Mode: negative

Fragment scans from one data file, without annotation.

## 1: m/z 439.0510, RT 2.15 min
73.915;3%  117.056;12%  168.096;4%  174.993;6%  176.988;7%  192.959;83%  215.025;15%  217.003;46%  233.035;11%  258.992;4%  275.045;100%  297.027;4%  299.006;5%  356.958;7%

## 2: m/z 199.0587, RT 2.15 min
71.050;3%  117.056;100%  199.059;6%

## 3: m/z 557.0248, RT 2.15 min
59.014;16%  152.944;24%  176.989;40%  198.086;11%  217.003;24%  292.748;11%  310.935;100%  332.998;21%  334.978;84%  351.009;28%  361.825;11%  362.677;12%  373.013;27%  391.023;13%  392.933;33%  393.019;46%  415.002;18%  474.935;15%

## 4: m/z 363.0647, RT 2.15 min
59.014;5%  91.097;5%  116.973;100%  117.056;78%  128.978;5%  141.017;14%  199.059;56%  281.249;7%

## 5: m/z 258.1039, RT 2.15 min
62.889;8%  89.967;9%  117.056;100%  118.059;92%  176.901;16%  258.104;45%

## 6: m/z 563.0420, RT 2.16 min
59.014;21%  107.101;15%  124.103;16%  141.017;22%  152.944;77%  176.988;72%  217.003;26%  234.947;63%  235.030;79%  258.992;17%  281.061;16%  316.950;100%  317.033;48%  339.016;22%  371.898;17%  398.951;22%  399.035;48%  494.189;17%

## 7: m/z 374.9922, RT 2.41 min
59.014;14%  174.993;9%  217.003;100%  374.993;12%

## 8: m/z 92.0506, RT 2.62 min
79.000;1%  85.065;1%  92.051;100%

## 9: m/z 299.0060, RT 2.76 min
59.014;20%  174.993;13%  217.003;100%

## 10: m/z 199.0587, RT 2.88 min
71.050;3%  117.056;100%  156.962;4%  199.059;6%

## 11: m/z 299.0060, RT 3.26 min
59.014;17%  174.993;12%  217.003;100%

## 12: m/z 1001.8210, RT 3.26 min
59.014;46%  85.112;25%  92.998;23%  114.007;25%  141.017;100%  157.965;24%  272.307;25%  529.045;30%  800.049;28%  971.807;54%

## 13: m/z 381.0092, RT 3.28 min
59.014;7%  174.993;6%  217.003;100%  299.006;5%

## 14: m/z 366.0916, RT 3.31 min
97.906;34%  209.256;31%  234.922;32%  265.924;36%  284.089;100%  325.099;33%  341.903;33%

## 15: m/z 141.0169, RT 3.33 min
59.014;100%  141.017;8%

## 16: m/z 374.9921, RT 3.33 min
59.014;14%  174.993;11%  217.003;100%  374.993;11%

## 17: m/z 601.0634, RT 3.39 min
51.005;4%  58.922;3%  151.898;4%  155.185;3%  187.861;3%  217.003;21%  295.830;3%  301.051;74%  374.991;7%  436.970;11%  459.040;100%  518.926;5%  518.972;3%  558.526;3%

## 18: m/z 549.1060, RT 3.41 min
74.084;3%  85.019;4%  96.960;18%  96.970;15%  130.873;4%  203.083;34%  225.064;29%  241.060;4%  301.052;4%  323.042;16%  327.013;24%  329.316;4%  345.014;96%  372.104;6%  445.120;9%  467.102;100%  549.100;5%

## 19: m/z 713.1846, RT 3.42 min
203.083;46%  225.064;38%  261.041;100%  263.958;3%  276.729;3%  283.023;16%  391.831;3%  429.154;21%  451.136;11%  467.101;7%  487.113;7%  509.094;9%  592.970;4%  629.737;3%

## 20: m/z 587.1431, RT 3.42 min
130.066;3%  203.083;3%  301.051;100%  314.046;4%  360.978;8%  361.072;11%  383.054;4%  445.120;93%  467.101;34%  505.141;15%  527.123;9%

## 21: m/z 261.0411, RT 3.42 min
116.051;6%  159.093;5%  203.083;100%  225.065;8%  261.041;58%

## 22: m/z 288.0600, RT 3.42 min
61.988;100%  203.083;4%  288.060;14%

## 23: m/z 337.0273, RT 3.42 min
163.943;3%  203.083;4%  222.000;4%  231.001;4%  277.007;100%  301.051;8%  337.028;8%

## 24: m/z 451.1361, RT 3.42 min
130.066;3%  225.065;100%  451.137;19%

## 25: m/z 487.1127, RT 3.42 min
203.083;36%  225.065;15%  261.041;100%  283.023;10%  429.156;3%

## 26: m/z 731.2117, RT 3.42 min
301.051;18%  314.046;6%  445.120;100%  467.101;28%  505.141;11%  527.122;3%  649.209;8%  671.191;11%

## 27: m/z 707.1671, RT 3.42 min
277.006;100%  445.120;40%  467.101;4%  481.096;54%  502.913;4%  503.078;17%  543.087;5%  591.244;3%  649.210;4%

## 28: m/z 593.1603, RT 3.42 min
141.017;5%  203.083;66%  225.065;100%  285.087;23%  307.068;9%  366.996;20%  429.156;22%  451.137;31%  473.119;37%

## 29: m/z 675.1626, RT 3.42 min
51.006;5%  59.014;8%  141.017;8%  203.083;30%  225.064;100%  266.295;5%  285.085;24%  307.067;35%  312.090;6%  366.999;7%  402.125;6%  429.154;13%  451.137;46%  473.118;52%

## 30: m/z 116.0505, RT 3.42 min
116.051;100%

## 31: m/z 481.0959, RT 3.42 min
277.006;100%  445.120;17%  481.096;30%

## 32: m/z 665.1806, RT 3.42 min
203.083;6%  213.012;6%  259.017;6%  275.013;5%  284.013;5%  330.017;16%  419.025;4%  445.118;3%  461.089;100%  462.098;4%  463.102;4%  545.089;5%  665.181;11%

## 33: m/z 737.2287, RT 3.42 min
116.050;3%  203.083;55%  225.064;100%  285.087;12%  429.154;49%  451.136;62%  473.119;43%  677.203;9%

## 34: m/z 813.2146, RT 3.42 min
225.065;4%  301.050;32%  314.044;3%  360.979;9%  445.119;100%  467.101;64%  505.141;11%  527.120;11%  549.104;7%  587.051;6%  609.031;11%  649.206;6%  671.190;14%  693.172;25%

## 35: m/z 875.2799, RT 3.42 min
314.046;5%  445.119;100%  467.101;21%  649.209;19%  671.191;17%

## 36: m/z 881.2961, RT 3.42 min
203.083;80%  225.065;100%  429.155;89%  451.137;54%  473.119;42%  677.208;17%

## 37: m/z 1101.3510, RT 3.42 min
314.045;4%  445.119;100%  467.101;50%  649.208;14%  671.191;14%  693.172;16%  897.260;3%

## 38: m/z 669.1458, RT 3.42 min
203.083;7%  225.064;7%  241.060;5%  259.040;3%  268.040;4%  314.046;9%  372.102;4%  429.153;5%  445.119;100%  467.101;58%

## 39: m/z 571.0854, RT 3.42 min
203.083;7%  225.065;34%  345.015;8%  366.996;100%

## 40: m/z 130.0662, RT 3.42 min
128.051;1%  130.066;100%

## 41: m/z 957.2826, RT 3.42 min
201.922;8%  203.083;23%  225.065;10%  301.050;15%  342.031;7%  389.775;7%  445.120;100%  446.122;85%  467.101;57%  468.104;52%  505.022;8%  650.212;13%  672.194;24%  693.171;9%  694.177;23%  763.322;8%  800.453;8%  895.127;8%

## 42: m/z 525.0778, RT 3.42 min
217.003;20%  298.988;3%  301.051;100%  360.979;8%  361.072;14%  383.054;23%

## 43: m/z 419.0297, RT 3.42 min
51.054;5%  59.922;8%  116.929;29%  192.959;15%  225.066;8%  229.933;6%  261.037;28%  273.064;7%  277.007;100%  301.051;38%  337.027;22%  358.967;11%  375.146;10%  419.026;36%

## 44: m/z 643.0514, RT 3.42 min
56.002;3%  59.014;4%  132.109;3%  150.901;3%  176.988;10%  217.003;7%  248.724;3%  261.035;5%  301.051;16%  334.976;19%  398.242;4%  419.025;100%  438.973;6%  459.041;22%  479.045;11%  501.029;30%  583.027;8%  615.576;3%

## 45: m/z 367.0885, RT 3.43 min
59.014;4%  141.017;5%  203.083;48%  225.065;100%  285.086;23%  307.068;16%

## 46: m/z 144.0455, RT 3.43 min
61.988;1%  144.046;100%

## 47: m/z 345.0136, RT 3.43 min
96.960;17%  116.051;5%  159.093;4%  172.011;4%  203.083;100%  225.065;68%  263.039;8%  285.073;21%  301.009;5%  303.028;5%  303.084;8%  327.014;6%  345.015;84%

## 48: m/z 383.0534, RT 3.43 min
130.066;9%  301.051;100%

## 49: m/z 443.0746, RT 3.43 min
217.003;10%  301.051;100%  360.979;4%  361.072;12%  383.054;6%

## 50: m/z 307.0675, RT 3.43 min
130.066;4%  225.065;100%  307.068;6%

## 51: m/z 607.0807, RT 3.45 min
217.003;36%  225.064;3%  299.006;4%  301.050;100%  360.979;6%  361.072;15%  383.053;41%  443.074;6%  465.057;15%

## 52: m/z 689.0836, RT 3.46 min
193.025;8%  206.771;7%  217.003;45%  301.051;100%  361.072;18%  383.054;60%  443.075;12%  465.060;34%

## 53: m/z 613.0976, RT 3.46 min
59.014;12%  68.947;8%  95.027;8%  141.017;44%  203.082;30%  225.064;62%  285.085;30%  307.068;100%  348.746;7%  389.071;28%  407.367;9%  409.208;8%  449.000;8%

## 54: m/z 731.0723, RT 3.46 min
301.050;20%  314.046;7%  343.039;4%  425.043;4%  445.119;100%  467.101;22%  505.139;9%  649.208;7%  671.191;9%

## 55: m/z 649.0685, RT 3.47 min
59.014;4%  176.988;12%  259.039;3%  261.036;11%  301.051;12%  314.046;9%  340.993;4%  343.039;26%  383.054;8%  425.042;21%  445.119;100%  507.045;11%

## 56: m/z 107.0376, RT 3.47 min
66.956;1%  88.933;1%  107.038;100%

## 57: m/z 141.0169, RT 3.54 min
59.014;100%  141.017;7%

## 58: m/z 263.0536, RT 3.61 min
115.088;5%  121.030;6%  135.046;4%  163.040;11%  181.051;100%  185.023;3%  203.033;28%  263.054;6%

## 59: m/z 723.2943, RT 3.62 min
59.014;49%  87.009;22%  110.872;13%  116.972;26%  141.017;46%  243.876;15%  290.088;24%  294.816;15%  312.904;26%  381.916;15%  394.905;18%  416.943;14%  448.999;13%  476.908;31%  508.909;14%  558.914;16%  574.904;13%  723.294;100%

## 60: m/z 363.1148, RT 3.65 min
59.014;3%  75.009;4%  113.024;3%  116.973;66%  141.017;5%  198.944;3%  198.992;7%  263.102;9%  281.112;100%  344.941;7%  346.920;4%  363.117;8%

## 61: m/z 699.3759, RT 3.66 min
59.014;12%  116.973;13%  138.071;7%  141.017;25%  152.020;8%  153.949;7%  176.176;7%  294.963;67%  334.978;8%  382.339;8%  449.395;7%  452.952;100%  534.952;45%  561.301;7%  569.081;8%  609.751;7%  616.958;13%  699.376;68%

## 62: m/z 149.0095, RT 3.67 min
74.991;2%  89.025;1%  149.010;100%

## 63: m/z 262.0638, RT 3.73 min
58.948;16%  61.934;17%  103.920;36%  127.997;50%  129.972;24%  136.040;79%  155.952;59%  167.015;16%  179.058;29%  180.032;17%  180.059;82%  180.067;70%  182.072;21%  199.942;37%  201.879;21%  202.003;24%  243.879;100%

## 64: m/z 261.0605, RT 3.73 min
179.057;100%

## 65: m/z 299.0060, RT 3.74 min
59.014;19%  174.993;12%  217.003;100%

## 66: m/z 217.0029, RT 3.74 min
59.014;100%  174.993;50%  217.003;86%

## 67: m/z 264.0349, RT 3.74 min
61.988;15%  179.058;100%  264.035;5%

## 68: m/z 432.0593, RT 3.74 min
150.056;27%  186.056;4%  207.913;3%  230.013;100%  251.995;6%

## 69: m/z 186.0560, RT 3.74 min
142.066;100%  186.056;11%

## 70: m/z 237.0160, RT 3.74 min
59.014;20%  78.959;4%  179.058;100%  194.982;19%  237.015;6%

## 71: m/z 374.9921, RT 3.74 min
59.014;14%  129.056;4%  174.993;10%  217.003;100%  374.993;11%

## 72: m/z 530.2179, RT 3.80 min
172.871;28%  180.067;78%  286.991;29%  313.076;36%  340.936;31%  407.652;28%  460.677;96%  461.176;53%  466.677;68%  467.179;33%  469.188;41%  476.183;38%  484.194;83%  499.199;45%  506.210;59%  521.214;100%  521.715;69%  530.219;87%

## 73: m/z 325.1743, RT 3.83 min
129.056;3%  152.918;7%  161.011;6%  199.182;7%  243.171;100%  264.971;6%

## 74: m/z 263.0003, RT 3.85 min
129.056;10%  150.948;100%  181.053;6%  181.070;3%  183.067;3%  263.000;17%
